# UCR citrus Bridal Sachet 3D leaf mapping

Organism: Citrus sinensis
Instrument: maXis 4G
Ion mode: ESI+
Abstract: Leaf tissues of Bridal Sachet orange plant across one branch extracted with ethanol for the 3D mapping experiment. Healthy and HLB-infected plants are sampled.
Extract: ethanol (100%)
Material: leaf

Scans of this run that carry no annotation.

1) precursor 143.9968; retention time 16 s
               MZ    norm. int. [%]
-----------------------------------
           84.960               100
          133.021                69
          130.020                53
          102.054                41
          102.970                38
          123.035                38
          102.023                36
           84.079                33
          138.959                30
          127.027                28

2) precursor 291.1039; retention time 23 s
               MZ    norm. int. [%]
-----------------------------------
          291.103               100
          188.943                19
          221.983                16
          144.990                14
          233.026                13
          167.022                12
          219.987                12
          289.211                12
          129.053                11
          138.043                11
          129.004                11
          177.010                10
          156.977                10
          222.957                10
          160.952                 9
          289.119                 8
          175.025                 8
          209.074                 7

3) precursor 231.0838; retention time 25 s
               MZ    norm. int. [%]
-----------------------------------
          231.084               100
          129.051                14
          168.077                11
          223.023                10
          102.970                 9
          146.977                 8
          167.139                 8
          133.963                 7
          109.101                 5
           99.987                 4

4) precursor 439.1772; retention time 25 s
               MZ    norm. int. [%]
-----------------------------------
          231.083               100
          232.088                20
          172.947                13
           97.032                12
          271.053                12
          187.030                11
          178.090                10
          233.095                 9
          245.010                 9
          174.896                 7
          300.913                 7
          421.824                 7
          332.970                 6
          420.974                 5

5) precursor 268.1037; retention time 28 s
               MZ    norm. int. [%]
-----------------------------------
          136.060               100
          268.106                55
          144.052                 6
          193.096                 6
          233.178                 5
          137.067                 5
          195.022                 5
          139.099                 4

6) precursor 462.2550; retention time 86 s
               MZ    norm. int. [%]
-----------------------------------
          283.173               100
          462.249                18
          177.113                13
          133.084                12
          284.179                12
          285.183                 8
           89.061                 6
           87.049                 6
          265.161                 6
          346.900                 5
          302.105                 5
          369.940                 5
          177.058                 5
          293.054                 5
          458.459                 4
          265.131                 4
          283.075                 4
          314.075                 4
          459.930                 4
          266.146                 4
          232.047                 4
          229.127                 3
          233.975                 3
          195.127                 3
          449.451                 3
          149.060                 3
          235.973                 3
          329.095                 3

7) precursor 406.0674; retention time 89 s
               MZ    norm. int. [%]
-----------------------------------
          177.055               100
          145.028                18
          178.058                12
          233.030                 8
          149.060                 7
          179.018                 4
          211.141                 3
          339.829                 3
          134.035                 3
          199.039                 3
          344.889                 3
          351.805                 2
          367.182                 2
          254.030                 2
          369.050                 2
          402.882                 2
          395.007                 2
          287.043                 2
          329.182                 2
          404.483                 2
          141.049                 1

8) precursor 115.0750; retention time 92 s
               MZ    norm. int. [%]
-----------------------------------
          115.075               100
           97.068                52

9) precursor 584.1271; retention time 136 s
               MZ    norm. int. [%]
-----------------------------------
          455.088               100
          437.084                47
          438.085                39
          312.005                37
          313.075                33
          332.136                28
          417.056                28
          328.023                27
          405.045                27
          501.600                27
          225.148                26
          261.100                26
          399.034                25
          456.117                25
          342.038                24
          433.096                22
          518.604                22
          137.059                21
          326.089                21
          346.113                21
          418.051                21
          267.070                20
          283.036                20
          377.043                20
          403.070                20
          419.065                20
          489.156                20
          516.975                20

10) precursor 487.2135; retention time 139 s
               MZ    norm. int. [%]
-----------------------------------
          487.213               100
          273.157                21
          425.109                15
          350.065                14
          485.222                14
          240.080                13
          291.155                12
          385.061                12
          301.078                11
          211.150                11
          232.062                10
          145.052                10
           93.061                 9
          467.090                 9
          231.138                 8
          239.126                 8
          339.074                 8
          346.950                 8
          405.040                 8
          420.965                 8
          441.082                 8
          373.227                 6
          395.118                 6
          451.176                 6
          467.190                 5

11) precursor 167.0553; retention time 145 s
               MZ    norm. int. [%]
-----------------------------------
          167.057               100
          149.047                31
           84.960                26
          151.024                12
          154.075                12
           87.043                10
          150.048                 8
          143.996                 7
          125.985                 6
          144.017                 6
          151.095                 6
          150.024                 5
          162.009                 4

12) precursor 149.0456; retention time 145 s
               MZ    norm. int. [%]
-----------------------------------
          149.043               100
          133.016                40
           75.023                29
           93.035                27
          126.996                27

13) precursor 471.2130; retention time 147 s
               MZ    norm. int. [%]
-----------------------------------
          471.210               100
          334.096                11
          160.077                 9
          303.087                 8
          189.131                 7
          457.372                 6
          161.080                 6
          288.140                 6
          401.051                 6
          223.134                 6
          397.934                 6
          135.984                 5
          432.842                 5
          159.119                 5
          232.051                 5
          449.106                 5
          159.062                 4
          199.064                 4
          447.055                 4
          231.045                 4
          309.182                 4
          321.016                 4
          433.166                 4
          469.233                 4
          377.051                 4
          378.061                 4
          426.115                 4
          429.036                 4

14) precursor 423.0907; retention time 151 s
               MZ    norm. int. [%]
-----------------------------------
          423.094               100
          398.062                15
          291.033                15
          394.130                14
          283.985                14
          280.061                12
          347.080                12
          376.964                12
          348.089                11
          262.867                11
          243.105                10
          211.021                 9
          207.058                 9
          193.984                 8
          412.677                 8
          146.060                 8
          331.099                 7
          401.993                 7
          379.090                 7
          354.907                 6
          397.701                 5

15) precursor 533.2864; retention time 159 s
               MZ    norm. int. [%]
-----------------------------------
          533.286               100
          427.092                 4
          147.063                 4
          247.051                 3
          216.120                 3
          123.122                 3
          369.117                 3
          478.218                 3
          140.119                 3
          372.035                 3
          450.196                 3
          121.113                 2
          516.120                 2
          159.093                 2
          206.041                 2
          493.058                 2
          127.039                 2
          205.124                 2
          471.002                 2
          153.130                 2
          321.237                 2
          512.003                 2
          142.067                 2
          147.048                 2
          198.098                 2
          160.078                 2
          364.970                 2
          454.934                 2

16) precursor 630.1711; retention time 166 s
               MZ    norm. int. [%]
-----------------------------------
          303.086               100
          476.115                35
          630.173                26
          449.140                23
          465.141                21
          177.054                20
          304.089                16
          153.019                16
          377.053                14
          129.055                12
          331.096                10
          477.116                10
          301.073                 9
          431.131                 8
          147.067                 8
           85.028                 7
          395.065                 7
          345.092                 7
          611.197                 6
          269.033                 6
          413.128                 5
          466.147                 5
          195.019                 4
          281.054                 4
          171.028                 4
          467.149                 3
          341.163                 3
          395.107                 3

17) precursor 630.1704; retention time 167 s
               MZ    norm. int. [%]
-----------------------------------
          303.087               100
          476.116                26
          465.140                21
          630.167                20
          153.018                19
          304.090                14
          377.057                13
          129.054                12
          177.057                10
          449.145                10
          431.132                 9
          331.102                 8
          477.117                 7
           85.027                 7
          305.086                 5
          269.032                 5
          195.029                 5
          611.197                 4
          219.026                 4
          147.062                 4
          359.045                 4
          450.149                 4
          432.130                 4
          263.054                 4
          178.059                 3
          466.146                 3
          395.061                 3
           86.034                 3

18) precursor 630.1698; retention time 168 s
               MZ    norm. int. [%]
-----------------------------------
          303.086               100
          465.137                29
          177.054                24
          449.147                23
          476.113                23
          304.087                11
          450.140                11
          611.197                 9
          153.017                 9
          129.056                 8
          377.061                 7
          331.105                 7
          477.113                 7
          147.065                 6
          195.026                 6
          325.069                 5
           85.028                 5
          137.063                 5
          344.018                 5
          154.023                 4
          473.084                 4
          261.054                 4
          316.071                 4
          345.100                 4
          613.215                 4
          301.071                 4
          475.118                 4
          603.663                 3

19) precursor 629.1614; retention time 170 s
               MZ    norm. int. [%]
-----------------------------------
          301.067               100
          303.086                69
          286.047                40
          393.051                27
          463.118                23
          153.016                20
          331.098                20
          302.069                15
          449.149                14
          475.115                14
          332.104                13
          579.082                13
          375.033                13
          137.060                12
          203.019                12
          361.035                11
          365.143                11
          387.099                11
          177.058                10
          264.072                10
          324.080                10
          465.136                10
           85.027                10
          398.021                10
          229.049                 9
          390.964                 9
          484.734                 9
          484.056                 9

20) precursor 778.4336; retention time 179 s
               MZ    norm. int. [%]
-----------------------------------
          778.439               100
          750.431                13
          651.364                10
          761.420                10
          396.115                 9
          733.416                 9
          306.193                 9
          353.222                 9
          699.863                 9
          233.123                 9
          579.087                 9
          596.968                 8
          656.626                 8
           85.029                 8
          236.087                 8
          301.092                 8
          608.093                 8
          645.159                 8
          764.307                 8
          245.091                 7
          254.172                 7
          309.149                 7
          349.177                 7
          206.048                 7
          334.209                 7
          417.434                 7
          459.535                 7
          625.853                 7

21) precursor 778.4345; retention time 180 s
               MZ    norm. int. [%]
-----------------------------------
          778.429               100
          409.045                18
          640.106                12
          493.188                11
          237.137                11
          467.133                11
          728.231                11
          237.173                10
          463.852                10
          473.131                10
          713.770                10
          157.105                10
          620.663                10
          269.160                 9
          290.932                 9
          287.072                 9
          245.939                 9
          621.126                 9
          156.045                 8
          288.927                 8
          334.195                 8
          339.190                 8
          514.839                 8
          561.086                 8
          611.033                 8
          694.039                 8
          775.345                 8
          266.110                 8

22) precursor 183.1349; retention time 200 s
               MZ    norm. int. [%]
-----------------------------------
          183.138               100
          159.966                18
          141.959                16
           84.961                11
          178.999                10
          117.956                 7
          125.057                 7
           91.952                 6
          149.012                 5
          131.969                 3

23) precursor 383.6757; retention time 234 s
               MZ    norm. int. [%]
-----------------------------------
          383.675               100
          374.669                21
          375.176                18
          369.173                13
          361.181                11
          320.143                10
          232.967                 9
          368.677                 9
          140.069                 8
          370.184                 8
          313.145                 7
          122.070                 7
          360.676                 7
          297.829                 7
          322.106                 7
          374.119                 7
          236.125                 7
          326.157                 6
          367.267                 6
          377.199                 6
          229.152                 6
          361.674                 6
          371.677                 6
          219.009                 6
          351.665                 6
          277.059                 5
          303.170                 5
          318.076                 5

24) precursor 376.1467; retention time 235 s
               MZ    norm. int. [%]
-----------------------------------
          376.149               100
          130.063                32
          197.031                18
          362.172                15
          322.115                13
          247.077                12
          184.065                10
          249.118                10
          177.032                 9
          286.106                 9
          170.062                 9
          148.998                 9
          257.079                 9
          362.135                 9
          225.106                 8
          281.058                 8
          315.160                 8
          146.051                 8
          290.085                 7
          245.086                 7
          262.061                 7
          199.041                 6
          300.052                 6
          339.087                 6
          242.947                 5
          310.097                 5

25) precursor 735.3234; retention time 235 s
               MZ    norm. int. [%]
-----------------------------------
          735.329               100
          707.332                23
          687.348                12
          121.084                10
          386.213                10
          383.678                 9
          375.185                 8
          670.735                 8
          409.246                 8
          610.266                 8
          130.064                 7
          242.119                 7
          312.117                 7
          464.247                 7
          680.159                 7
          715.341                 7
          270.096                 7
          327.139                 7
          332.138                 7
          492.785                 7
          523.201                 7
          708.875                 7
          195.025                 7
          585.224                 7
          416.054                 6
          477.241                 6
          486.217                 6
          732.313                 6

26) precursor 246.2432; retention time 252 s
               MZ    norm. int. [%]
-----------------------------------
          246.245               100
          229.243                 6
          106.086                 6
          177.128                 6
           85.101                 5
          210.011                 4
          145.067                 4
          206.087                 4

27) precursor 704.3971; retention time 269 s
               MZ    norm. int. [%]
-----------------------------------
          704.403               100
          686.406                25
          591.322                24
          676.389                24
          421.223                17
          603.368                14
          478.227                14
          120.079                13
          333.097                12
          505.345                12
          687.400                12
          629.242                11
          314.970                10
          460.213                10
          249.123                 9
          376.961                 9
          221.058                 9
          470.151                 9
          127.087                 8
          431.257                 8
          492.825                 8
          635.567                 8
          199.187                 8
          385.987                 8
          426.993                 8
          485.065                 8
          221.127                 8
          261.120                 8

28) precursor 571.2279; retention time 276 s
               MZ    norm. int. [%]
-----------------------------------
          571.229               100
          159.116                24
          323.177                20
          160.119                 5
          147.055                 5
          177.126                 5
          526.497                 5
          305.173                 4
          407.168                 3
          569.312                 3
          201.128                 3
          117.071                 3
          129.067                 3
          109.029                 2
          225.125                 2
          409.039                 2
          324.184                 2
          158.038                 2
          202.130                 2
          144.090                 2
          149.010                 2
          160.076                 2
          207.110                 2
          536.495                 2
          509.185                 2
          221.044                 2
          330.839                 2
          330.959                 2

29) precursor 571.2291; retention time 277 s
               MZ    norm. int. [%]
-----------------------------------
          571.230               100
          323.175                21
          159.118                20
          526.503                11
          201.131                 8
          117.071                 8
          109.030                 6
          516.929                 6
          527.248                 6
          481.143                 6
          197.079                 5
          506.245                 5
          410.868                 5
          569.266                 5
          187.097                 5
          357.431                 5
          283.217                 4
          535.201                 4
          173.128                 4
          305.179                 4
          528.085                 4
          539.071                 4
          563.847                 4
          278.898                 3
          282.910                 3
          285.147                 3
          506.917                 3
          527.337                 3

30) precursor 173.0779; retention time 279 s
               MZ    norm. int. [%]
-----------------------------------
          173.076               100
          150.016                47
          125.027                17
          149.014                14
          161.019                13
          104.009                11
          149.946                10

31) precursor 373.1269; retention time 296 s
               MZ    norm. int. [%]
-----------------------------------
          373.132               100
          343.083                52
          358.106                29
          357.097                27
          211.058                25
          329.101                22
          327.071                18
          344.070                18
          183.031                16
          344.093                14
          239.071                14
          313.014                14
          316.081                14
          163.064                13
          275.156                12
          339.082                12
          151.042                11
          152.045                11
          310.841                11
          328.017                11
          358.079                11
          196.023                10
          315.114                10
           99.985                 9
          181.013                 9
          328.076                 9
          199.030                 8
          240.858                 8

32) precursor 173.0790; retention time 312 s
               MZ    norm. int. [%]
-----------------------------------
          173.078               100
          150.010                23
          131.919                12
          114.051                11
          150.990                 9
          148.986                 9
          130.001                 8

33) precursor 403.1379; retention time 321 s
               MZ    norm. int. [%]
-----------------------------------
          403.142               100
          373.095                51
          374.100                19
          327.072                17
          233.939                13
          355.088                13
          156.977                12
          268.948                11
          315.972                10
          362.846                10
          388.114                10
          210.878                10
          375.105                10
          330.019                 9
          357.105                 9
          377.953                 9
          274.083                 8
          330.068                 8
          203.075                 8
          389.125                 8
          272.241                 7
          205.983                 7
          242.916                 7
          265.894                 7
          285.090                 7
          367.152                 7
          357.059                 6
          345.002                 5

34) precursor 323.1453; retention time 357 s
               MZ    norm. int. [%]
-----------------------------------
          323.147               100
          198.186                11
          149.011                10
          228.979                10
          145.016                 9
          182.165                 9
          251.170                 7
          246.989                 7
          183.968                 7

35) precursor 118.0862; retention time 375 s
               MZ    norm. int. [%]
-----------------------------------
          118.088               100
          106.029                18
           97.020                14
          104.033                13
          107.021                 8

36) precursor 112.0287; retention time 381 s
               MZ    norm. int. [%]
-----------------------------------
          112.028               100
           93.019                31
           90.013                15
           99.020                14
           84.014                13
           90.947                 8
          108.030                 8
           98.005                 8
           83.060                 7
           75.040                 6

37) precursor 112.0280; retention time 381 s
               MZ    norm. int. [%]
-----------------------------------
          112.028               100
           93.019                40
           97.009                29
           94.022                22
           99.018                10
          103.023                 9
           92.865                 9
           92.950                 8
           93.048                 5

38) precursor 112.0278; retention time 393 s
               MZ    norm. int. [%]
-----------------------------------
          112.029               100
           99.020                48
          106.025                31
           84.015                25
           98.007                25
           93.021                24
           75.010                17
          101.948                15
          107.009                15
           88.935                12
           86.976                11
           90.950                11

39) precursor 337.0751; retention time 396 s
               MZ    norm. int. [%]
-----------------------------------
          337.074               100
          237.042                11
          170.998                 8
          220.964                 8
          243.960                 8
          149.014                 8
          169.017                 7
          299.057                 7
          121.064                 6
          278.890                 6
          326.929                 5
          202.931                 5
          295.888                 5
          131.003                 5
          296.145                 4
          151.114                 4
          279.999                 4
          280.936                 4
          333.988                 4
          145.006                 4

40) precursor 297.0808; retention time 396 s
               MZ    norm. int. [%]
-----------------------------------
          285.031               100
          225.045                88
          283.027                68
          281.055                63
          266.996                49
          159.114                46
          258.251                43
          272.917                43
          252.027                42
          194.944                35
          227.020                35
          268.002                34
          265.013                32
          226.066                18

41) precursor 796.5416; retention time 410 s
               MZ    norm. int. [%]
-----------------------------------
          796.547               100
          177.109                26
           87.051                15
          365.274                15
          553.292                14
          544.402                14
          779.505                14
          690.947                13
           87.982                12
          751.905                11
          147.082                10
          596.904                10
          664.074                10
          133.084                 9
          191.019                 9
          298.921                 9
          309.182                 9
          779.456                 9
          190.022                 9
          259.214                 9
          267.147                 9
          326.885                 9
          652.849                 9
          751.085                 9
          378.055                 8
          327.199                 8
          371.232                 8
          481.263                 8

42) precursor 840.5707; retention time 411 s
               MZ    norm. int. [%]
-----------------------------------
          840.566               100
          421.216                20
          823.539                15
          479.251                15
          133.087                11
          177.109                11
          468.967                10
          532.451                10
          541.371                10
          283.171                 9
          423.466                 9
          121.065                 9
          149.061                 8
          203.140                 8
          134.084                 8
          147.078                 8
          381.150                 8
          526.990                 8
          622.790                 8
          796.291                 8
           87.039                 8
          459.020                 8
          414.751                 7
          509.008                 7
          467.205                 7
          674.223                 7
          833.053                 7
          511.180                 7

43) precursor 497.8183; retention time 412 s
               MZ    norm. int. [%]
-----------------------------------
           89.061               100
          221.138                97
          133.086                82
          177.114                76
          489.298                73
          254.142                60
          199.127                58
          188.105                56
          497.813                44
          283.171                41
          210.122                36
          495.339                35
          298.169                33
          486.832                33
          315.212                29
          195.126                28
          437.236                28
          144.075                27
          481.263                27
          265.164                26
          315.715                26
          251.080                25
          337.734                24
          451.229                23
          235.135                22
          232.128                20
          432.275                20
          476.306                19

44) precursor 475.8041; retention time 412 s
               MZ    norm. int. [%]
-----------------------------------
          133.083               100
           89.057                89
          210.118                82
          177.113                67
          175.094                61
          232.133                50
          221.139                46
          348.218                43
          277.097                41
          467.793                40
          309.188                38
          351.179                38
          459.284                38
          467.295                38
          262.131                36
          265.172                34
          113.131                33
          124.079                33
          166.093                33
          345.752                33
          370.232                33
           80.054                32
          208.144                32
          348.733                32
          326.203                31
          387.003                31
          199.128                29
          311.975                29

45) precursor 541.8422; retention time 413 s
               MZ    norm. int. [%]
-----------------------------------
          133.085               100
          232.131                53
          177.112                49
          437.241                43
          530.855                40
          254.144                39
           89.060                38
          147.080                34
          188.104                28
          533.324                28
          298.169                21
          531.356                20
          166.089                18
          474.786                18
          481.265                18
          539.363                16
          327.204                16
          178.126                16
          221.133                14
          525.284                14
          533.828                13
          191.114                12
          146.098                11
          155.101                11
          265.168                11
          239.151                10
          278.219                10
          328.203                10

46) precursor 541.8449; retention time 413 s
               MZ    norm. int. [%]
-----------------------------------
          177.111               100
          133.085                81
          221.140                60
          530.851                59
          507.495                49
          541.850                49
          533.332                47
          276.165                34
          525.293                33
          534.346                33
          254.146                30
          539.865                30
          243.153                29
          337.222                27
          498.488                27
          518.995                25
          199.126                25
          303.239                20
          533.826                20
           89.059                19
           97.060                19
          102.068                18
          259.206                18
          261.138                18
          265.167                17
          359.899                17
          437.227                17
          131.069                17

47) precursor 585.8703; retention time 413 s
               MZ    norm. int. [%]
-----------------------------------
          133.088               100
          585.865                78
          177.109                52
          276.158                38
          577.864                36
           89.059                35
          254.146                29
          210.113                29
          243.155                28
          577.344                27
          144.080                25
          191.112                25
          175.101                24
          569.310                24
          232.129                21
          578.362                21
          575.398                20
          583.361                20
          437.232                20
          221.140                19
          547.321                19
          304.197                18
          261.224                16
          255.153                16
          582.395                15
          301.713                15
          320.177                14
          326.202                14

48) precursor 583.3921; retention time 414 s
               MZ    norm. int. [%]
-----------------------------------
          581.363               100
          254.139                52
          177.111                47
          525.285                38
          133.087                32
          583.398                27
          575.891                25
          221.147                25
          481.253                24
          575.364                23
          323.737                22
          459.283                21
          320.185                20
          232.132                18
          308.196                18
           89.063                18
          315.210                18
          564.359                18
          422.746                16
          224.157                15
          344.243                15
          568.936                14
          577.344                14
          174.102                14
          195.063                14
          210.119                14
          310.194                14
          508.846                14

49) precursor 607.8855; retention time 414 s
               MZ    norm. int. [%]
-----------------------------------
          133.085               100
          596.894                63
          607.888                58
          232.129                55
          605.410                47
          295.691                37
          210.117                35
          276.151                35
          243.149                32
          320.192                30
          437.233                29
          525.293                29
          599.869                28
          221.138                27
          371.756                27
          569.314                27
          317.700                26
           89.058                25
          261.128                24
          177.116                21
          371.209                20
          348.252                20
          599.372                18
          265.168                18
          111.038                17
          199.124                17
          539.284                17
          601.370                17

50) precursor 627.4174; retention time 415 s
               MZ    norm. int. [%]
-----------------------------------
          625.392               100
          627.416                23
          177.114                19
          619.403                19
          133.080                17
          305.282                16
          437.239                15
          232.128                15
          621.879                13
          298.175                13
          276.165                12
          243.174                11
          254.147                10
          376.207                10
          145.018                10
          243.145                10
          395.834                10
          399.119                10
          117.096                10
          382.975                10
          465.238                10
          140.070                 9
          261.956                 9
          492.470                 9
          235.150                 9
          464.964                 9
          526.204                 9
          611.341                 9

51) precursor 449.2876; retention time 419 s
               MZ    norm. int. [%]
-----------------------------------
          449.284               100
          294.125                12
          232.126                12
          277.891                11
          389.652                11
           92.016                10
          212.974                 9
          245.036                 9
          350.957                 8
          312.868                 8
          431.247                 8
          314.899                 7
          319.040                 7
          321.112                 7
          389.003                 7
          109.062                 7
          380.093                 7
          225.000                 6
          278.866                 6
          306.914                 6
          430.235                 6
          256.983                 5
          243.049                 5
          354.932                 5
          407.043                 4
          428.752                 4
